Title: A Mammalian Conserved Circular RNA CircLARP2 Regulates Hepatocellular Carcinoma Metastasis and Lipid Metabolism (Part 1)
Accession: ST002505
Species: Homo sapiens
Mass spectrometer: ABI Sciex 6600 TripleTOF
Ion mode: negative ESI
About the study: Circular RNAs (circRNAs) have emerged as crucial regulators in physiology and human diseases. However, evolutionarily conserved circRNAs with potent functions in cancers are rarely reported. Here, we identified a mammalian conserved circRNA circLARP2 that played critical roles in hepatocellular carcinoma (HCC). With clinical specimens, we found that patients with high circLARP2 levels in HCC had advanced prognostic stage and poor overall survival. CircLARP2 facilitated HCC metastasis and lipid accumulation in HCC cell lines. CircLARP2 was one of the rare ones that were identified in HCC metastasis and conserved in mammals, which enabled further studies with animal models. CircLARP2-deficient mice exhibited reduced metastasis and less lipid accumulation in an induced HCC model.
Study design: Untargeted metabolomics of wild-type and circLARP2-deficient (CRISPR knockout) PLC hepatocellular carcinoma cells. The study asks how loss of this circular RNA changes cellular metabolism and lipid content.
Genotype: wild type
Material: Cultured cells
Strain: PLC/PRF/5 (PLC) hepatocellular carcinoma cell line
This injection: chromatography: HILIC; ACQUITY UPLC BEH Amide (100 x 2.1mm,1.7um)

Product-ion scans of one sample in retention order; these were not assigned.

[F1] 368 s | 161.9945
74.027  100.0
104.027  100.0

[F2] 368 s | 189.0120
61.989  100.0
74.027  8.0
104.037  6.0

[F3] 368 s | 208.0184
61.989  100.0
93.033  50.0

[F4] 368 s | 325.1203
104.033  100.0
74.023  60.0
74.020  40.0
61.987  20.0
307.028  20.0

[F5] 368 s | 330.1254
78.958  100.0
203.101  100.0
104.040  50.0
136.052  50.0
171.006  50.0
74.028  25.0
78.963  25.0
85.027  25.0
87.007  25.0
100.039  25.0
109.017  25.0
118.048  25.0
145.062  25.0
171.014  25.0
171.071  25.0
180.040  25.0
185.090  25.0
189.076  25.0

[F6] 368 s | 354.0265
143.045  100.0
151.021  66.7
177.030  66.7
171.006  33.3
186.011  33.3
207.039  33.3

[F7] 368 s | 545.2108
203.105  100.0
418.181  80.0
501.241  80.0
197.091  40.0
299.069  40.0
440.163  40.0
119.031  20.0
143.048  20.0
162.075  20.0
197.075  20.0
321.069  20.0
381.060  20.0
418.198  20.0

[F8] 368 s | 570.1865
228.065  100.0
418.175  40.0
469.134  40.0
526.260  40.0
552.327  40.0
570.193  40.0
154.032  20.0
205.056  20.0
229.055  20.0
367.083  20.0
383.202  20.0
444.217  20.0
451.117  20.0
501.260  20.0
515.287  20.0
526.273  20.0
545.188  20.0

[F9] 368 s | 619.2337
175.067  100.0
619.242  87.5
575.206  65.6
570.344  32.8
131.049  16.4
145.052  16.4
228.065  16.4
277.091  16.4
392.152  16.4
575.254  16.4
575.281  16.4

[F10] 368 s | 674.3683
674.359  100.0
175.071  17.7
575.213  17.7
619.249  17.7
619.281  17.7
620.323  17.7
630.327  17.7
644.345  17.7
644.363  17.7

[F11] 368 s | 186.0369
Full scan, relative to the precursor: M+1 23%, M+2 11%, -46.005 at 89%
74.027  100.0
104.036  29.2

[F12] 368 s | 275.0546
78.957  100.0
171.008  42.3
152.996  33.8
183.012  33.8
74.025  25.3
96.967  16.9
118.055  16.9
97.043  8.5
201.012  8.5

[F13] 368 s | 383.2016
321.057  100.0
114.052  40.5
272.092  40.5
89.023  13.5
119.047  13.5
130.086  13.5
136.044  13.5
150.058  13.5
154.069  13.5
197.059  13.5
209.100  13.5
211.080  13.5
226.117  13.5
255.078  13.5
268.136  13.5
273.048  13.5
281.058  13.5
297.186  13.5
299.069  13.5
301.062  13.5
337.068  13.5
359.118  13.5
383.199  13.5

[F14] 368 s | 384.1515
59.011  100.0
100.042  100.0
114.052  66.7
299.059  66.7
322.054  66.7
89.025  33.3
119.034  33.3
131.080  33.3
154.062  33.3
184.103  33.3
216.055  33.3
321.029  33.3

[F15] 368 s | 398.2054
88.040  100.0
184.109  100.0
186.126  100.0
59.011  50.0
61.989  50.0
88.049  50.0
110.023  50.0
115.085  50.0
145.060  50.0
212.130  50.0
265.160  50.0
271.960  50.0
337.016  50.0

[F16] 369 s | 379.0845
113.024  100.0
161.044  100.0
89.024  66.7
172.074  66.7
181.073  66.7
201.099  66.7
287.095  66.7
317.113  66.7
347.107  66.7
59.012  33.3
95.013  33.3
104.031  33.3
116.032  33.3
143.033  33.3
155.040  33.3
156.076  33.3
165.989  33.3
168.075  33.3
171.032  33.3
175.065  33.3
196.070  33.3
212.106  33.3
214.079  33.3
255.109  33.3
256.098  33.3
287.109  33.3
321.039  33.3

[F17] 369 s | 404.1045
61.988  100.0
183.073  11.2
59.015  6.7
100.043  6.7
59.009  4.5
89.026  4.5
101.025  4.5
119.037  4.5
160.068  4.5
299.064  4.5

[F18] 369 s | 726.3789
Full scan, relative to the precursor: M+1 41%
726.373  100.0
113.023  4.4
696.371  4.4
118.041  2.2
118.054  2.2
131.030  2.2
341.182  2.2

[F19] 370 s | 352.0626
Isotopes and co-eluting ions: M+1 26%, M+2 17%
176.037  100.0
143.043  34.9
165.040  34.9
62.990  17.4
71.011  17.4
98.068  17.4
129.018  17.4
154.058  17.4
164.039  17.4
175.073  17.4
177.038  17.4
208.022  17.4
308.130  17.4

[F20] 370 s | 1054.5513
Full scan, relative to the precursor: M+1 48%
1054.555  100.0
179.049  1.2
226.121  0.7

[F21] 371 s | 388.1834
104.034  100.0
74.022  20.2
131.046  16.2
89.027  12.1
113.038  8.1
75.024  4.0
78.961  4.0
89.012  4.0
101.029  4.0
118.043  4.0
119.034  4.0
127.049  4.0
158.089  4.0
171.074  4.0
179.055  4.0
358.168  4.0

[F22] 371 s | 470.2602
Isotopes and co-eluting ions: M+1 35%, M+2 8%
470.261  100.0
115.050  33.6
145.060  33.6
114.058  26.9
355.201  20.2
440.239  20.2
89.020  13.4
113.020  13.4
127.049  13.4
155.075  13.4
222.155  13.4
242.149  13.4
281.192  13.4
325.189  13.4
396.273  13.4
98.022  6.7
115.064  6.7
131.041  6.7
170.096  6.7
209.118  6.7
209.131  6.7
234.043  6.7
311.203  6.7
341.236  6.7
352.864  6.7
354.256  6.7
396.231  6.7
408.250  6.7

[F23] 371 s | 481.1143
113.026  100.0
152.991  50.0
104.037  25.0
118.051  25.0
131.030  25.0
161.042  25.0
321.036  25.0

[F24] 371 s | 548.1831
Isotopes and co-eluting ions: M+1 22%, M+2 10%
113.023  100.0
161.046  85.5
131.035  77.6
104.037  41.0
71.012  17.6
149.047  17.6
281.089  17.6
89.020  13.2
164.037  13.2
59.016  8.8
74.029  8.8
85.031  8.8
179.057  8.8
284.126  8.8
95.017  4.4
101.018  4.4
119.033  4.4
143.035  4.4
150.051  4.4
165.032  4.4
196.076  4.4
221.074  4.4
263.073  4.4
290.962  4.4
299.069  4.4
301.997  4.4
327.158  4.4
345.165  4.4

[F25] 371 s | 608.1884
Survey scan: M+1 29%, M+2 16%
113.024  100.0
161.044  80.0
164.037  80.0
131.032  60.0
149.040  60.0
89.028  40.0
443.136  40.0
71.012  20.0
85.027  20.0
143.035  20.0
185.015  20.0
269.020  20.0
281.084  20.0
341.177  20.0

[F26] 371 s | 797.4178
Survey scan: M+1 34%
797.416  100.0
767.394  0.6
779.421  0.6

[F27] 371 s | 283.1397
151.096  100.0
104.037  25.9
59.010  13.0
59.016  13.0
61.983  13.0
74.023  13.0
78.961  13.0
110.042  13.0
155.040  13.0
156.042  13.0

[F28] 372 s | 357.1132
271.087  100.0
59.012  66.7
131.045  66.7
154.100  66.7
171.083  66.7
180.062  66.7
198.092  66.7
216.103  66.7
239.100  66.7
78.959  33.3
87.055  33.3
146.091  33.3
151.096  33.3
152.989  33.3
154.055  33.3
160.957  33.3
171.003  33.3
177.026  33.3
181.076  33.3
184.101  33.3
192.981  33.3
197.051  33.3
203.105  33.3
209.061  33.3
210.095  33.3
216.113  33.3
252.098  33.3
270.065  33.3

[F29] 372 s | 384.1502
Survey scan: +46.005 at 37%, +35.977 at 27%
59.014  100.0
78.959  100.0
89.024  100.0
100.040  100.0
119.034  100.0
142.045  100.0
152.995  100.0
168.041  100.0
197.017  100.0
87.050  50.0
100.047  50.0
101.019  50.0
104.035  50.0
122.979  50.0
134.045  50.0
135.053  50.0
172.111  50.0
198.092  50.0
226.152  50.0
313.110  50.0

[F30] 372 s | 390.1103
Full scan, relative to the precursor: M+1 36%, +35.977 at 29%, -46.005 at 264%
177.034  100.0
143.041  27.2
114.016  18.1
152.998  18.1
164.034  18.1
197.014  18.1
59.016  9.1
60.015  9.1
74.022  9.1
87.008  9.1
98.057  9.1
99.060  9.1
100.039  9.1
131.043  9.1
145.060  9.1
185.088  9.1
197.023  9.1
203.101  9.1
267.216  9.1
342.247  9.1
386.231  9.1

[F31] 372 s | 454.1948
197.019  100.0
152.995  39.9
96.013  18.6
114.053  18.6
183.077  18.6
212.069  18.6
100.040  12.4
210.087  12.4
211.106  12.4
242.077  12.4
424.176  12.4
78.956  6.2
115.044  6.2
115.062  6.2
119.036  6.2
122.982  6.2
140.031  6.2
148.066  6.2
185.021  6.2
198.025  6.2
274.988  6.2
308.110  6.2
309.120  6.2
349.144  6.2

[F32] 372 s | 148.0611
43.020  100.0

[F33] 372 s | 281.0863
78.961  100.0
154.062  67.6
168.046  21.6
153.001  17.3
93.043  13.0
104.035  13.0
137.031  8.6
171.004  8.6
59.009  4.3
71.015  4.3
81.043  4.3
96.969  4.3
101.028  4.3
110.065  4.3
124.039  4.3
136.049  4.3
153.995  4.3
154.996  4.3
176.037  4.3

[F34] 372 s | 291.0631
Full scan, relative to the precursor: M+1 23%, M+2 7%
104.035  100.0
74.027  61.5
62.990  51.5
164.036  42.6
100.043  28.2
154.060  20.2
46.997  5.7
93.047  5.7
149.009  5.7

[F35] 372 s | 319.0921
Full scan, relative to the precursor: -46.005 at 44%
242.079  100.0
168.042  89.9
61.988  29.6
152.993  28.6
78.957  24.6
59.015  18.2
171.006  11.0

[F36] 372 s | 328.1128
187.108  100.0
242.073  85.2
145.096  82.8
118.055  30.8
171.078  30.8
61.990  23.1
78.959  23.1
118.049  23.1
139.083  23.1
168.044  23.1
201.089  23.1
71.011  15.4
74.022  15.4
127.083  15.4
143.117  15.4
152.991  15.4
171.001  15.4
78.964  7.7
110.983  7.7
114.051  7.7
131.041  7.7
167.049  7.7
170.045  7.7
172.005  7.7
209.082  7.7

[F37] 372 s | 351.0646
164.041  100.0
62.992  75.0
100.039  50.0
145.102  50.0
152.993  50.0
171.080  50.0
187.116  50.0
201.085  50.0
59.011  25.0
102.999  25.0
122.982  25.0

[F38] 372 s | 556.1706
299.064  100.0
242.075  21.1
259.070  21.1
277.084  21.1
128.035  14.1
393.974  14.1
414.205  14.1
148.042  7.0
173.089  7.0
300.066  7.0
314.135  7.0
383.196  7.0
475.976  7.0
496.756  7.0
526.243  7.0
534.229  7.0
535.987  7.0
538.270  7.0

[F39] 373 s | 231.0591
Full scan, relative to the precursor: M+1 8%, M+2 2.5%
74.023  100.0
104.035  95.8
78.961  8.0

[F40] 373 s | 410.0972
152.996  100.0
141.018  6.9
78.956  6.1

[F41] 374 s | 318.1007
171.006  100.0
78.958  59.7
152.991  34.8
125.000  22.2
244.086  22.0
60.990  20.0
197.023  16.9
96.968  13.2
59.014  12.5
181.029  9.8
170.046  9.5
182.059  8.1
168.039  7.8
226.049  7.3
122.985  5.2
242.077  4.7
123.994  4.0

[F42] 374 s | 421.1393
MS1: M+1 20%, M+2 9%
164.039  100.0
131.041  18.3
62.992  9.1
100.044  8.1
242.079  4.9

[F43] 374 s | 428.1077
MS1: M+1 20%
171.004  100.0
78.959  25.0
164.039  5.0

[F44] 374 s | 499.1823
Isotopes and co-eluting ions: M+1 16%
242.081  100.0
185.027  8.1
168.048  7.3
78.958  4.8

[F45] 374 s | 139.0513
54.037  100.0

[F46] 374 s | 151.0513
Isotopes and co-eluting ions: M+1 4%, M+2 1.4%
41.995  100.0

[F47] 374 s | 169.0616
42.000  100.0

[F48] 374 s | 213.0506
78.962  100.0
42.000  23.0
56.049  13.8
138.979  13.8
152.988  13.8
123.052  9.2
145.096  9.2
40.020  4.6
55.029  4.6
55.038  4.6
62.966  4.6
68.049  4.6
74.025  4.6
84.042  4.6
87.054  4.6
131.043  4.6

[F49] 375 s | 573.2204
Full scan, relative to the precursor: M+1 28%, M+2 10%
242.079  100.0
316.118  14.1
571.122  11.6
59.012  4.6

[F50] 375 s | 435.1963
170.046  100.0
116.065  75.0
78.963  50.0
87.006  50.0
113.038  50.0
117.069  50.0
118.073  50.0
154.058  50.0
242.077  50.0
242.086  50.0
315.152  50.0
59.012  25.0
98.060  25.0
141.064  25.0
152.995  25.0
170.995  25.0
179.059  25.0
213.087  25.0
214.034  25.0
225.072  25.0
308.098  25.0
314.152  25.0
329.156  25.0

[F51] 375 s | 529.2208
264.136  100.0
264.145  75.0
160.061  50.0
187.104  50.0
272.129  50.0
346.060  50.0
78.959  25.0
89.021  25.0
100.036  25.0
145.016  25.0
153.003  25.0
256.125  25.0
321.114  25.0
324.917  25.0
347.062  25.0
433.192  25.0
455.274  25.0
477.215  25.0
511.107  25.0
